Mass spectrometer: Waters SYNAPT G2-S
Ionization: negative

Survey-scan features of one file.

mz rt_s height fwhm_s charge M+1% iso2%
222.841 597 1.0e3 68 - - -
101.934 597 8.6e2 132 - - -
426.832 597 8.4e2 71 - - -
358.845 597 7.6e2 64 - - -
104.954 597 6.7e2 40 - - -
374.810 597 5.9e2 53 - - -
201.859 597 5.8e2 72 - - -
510.792 597 5.0e2 68 - - -
142.929 597 3.6e2 72 - - -
322.798 597 3.1e2 81 - - -
223.840 597 3.0e2 68 - - -
176.895 597 2.8e2 99 - - -
814.696 597 1.9e2 32 - - -
431.191 601 1.3e3 52 - - -
374.905 601 7.0e2 76 - - -
562.806 601 6.1e2 52 - - -
290.859 601 5.8e2 64 - - -
442.806 601 5.2e2 28 - - -
578.781 601 4.8e2 60 - - -
740.841 601 4.6e2 53 - - -
678.712 601 3.0e2 64 - - -
594.752 601 2.9e2 40 - - -
626.780 601 2.7e2 35 - - -
367.158 601 2.4e2 23 - - -
113.991 601 2.1e2 33 - - -
236.841 601 2.0e2 36 - - -
824.716 601 1.8e2 28 - - -
830.658 601 1.8e2 32 - - -
200.859 604 2.0e3 84 - - -
312.836 604 5.1e2 59 - - -
630.793 604 4.0e2 68 - - -
250.965 604 3.2e2 33 - - -
348.071 604 2.8e2 36 - - -
353.199 604 2.6e2 104 - - -
300.811 604 2.3e2 40 - - -
820.711 604 2.2e2 36 - - -
172.941 604 2.0e2 148 - - -
638.816 604 1.8e2 20 - - -
444.891 604 1.7e2 23 - - -
485.871 604 1.4e2 20 - - -
307.194 609 1.2e3 44 - - -
244.975 609 4.4e2 20 - - -
383.188 609 3.8e2 73 - - -
400.830 609 2.9e2 61 - - -
191.056 609 2.1e2 51 - - -
160.935 609 1.5e2 28 - - -
121.030 612 3.1e2 44 - - -
207.897 612 1.8e2 53 - - -
184.863 612 1.5e2 28 - - -
128.929 617 6.0e2 104 - - -
102.932 617 4.8e2 80 - - -
146.923 617 2.5e2 95 - - -
402.906 617 2.0e2 48 - - -
628.781 617 1.7e2 31 - - -
337.205 620 1.7e3 40 1 25 -
308.916 620 5.8e2 23 - - -
141.924 620 4.4e2 115 - - -
442.892 620 4.4e2 101 - - -
328.810 620 3.1e2 51 - - -
834.755 620 3.0e2 31 - - -
416.870 620 2.8e2 61 - - -
646.772 620 2.4e2 36 - - -
272.882 620 2.3e2 20 - - -
670.770 620 2.2e2 35 - - -
612.814 625 3.0e2 84 - - -
528.850 625 2.8e2 84 - - -
324.889 625 2.5e2 72 - - -
125.929 625 1.6e2 28 - - -
584.792 629 4.8e2 36 - - -
236.961 629 4.0e2 36 - - -
179.056 629 3.8e2 96 - - -
292.985 629 2.5e2 36 - - -
654.786 629 2.5e2 15 - - -
263.101 629 2.2e2 40 - - -
752.732 629 2.1e2 48 - - -
726.721 629 2.1e2 36 - - -
299.159 629 2.0e2 20 - - -
798.724 629 2.0e2 35 - - -
750.790 629 1.9e2 43 - - -
433.057 629 1.7e2 15 - - -
773.791 629 1.5e2 31 - - -
511.789 629 1.5e2 40 - - -
333.134 632 9.7e2 31 1 15 -
145.924 632 5.2e2 112 - - -
364.872 632 3.1e2 41 - - -
798.800 632 2.8e2 28 - - -
470.899 632 2.5e2 76 - - -
696.771 632 2.5e2 69 - - -
806.740 632 1.8e2 48 - - -
417.890 632 1.6e2 25 - - -
810.682 632 1.5e2 33 - - -
843.719 632 1.4e2 20 - - -
484.868 637 1.4e3 79 - - -
212.911 637 6.8e2 64 - - -
365.138 637 6.8e2 40 - - -
578.774 637 2.8e2 33 - - -
558.796 637 2.4e2 36 - - -
516.820 637 2.4e2 28 - - -
815.702 637 2.2e2 33 - - -
350.891 637 1.7e2 36 - - -
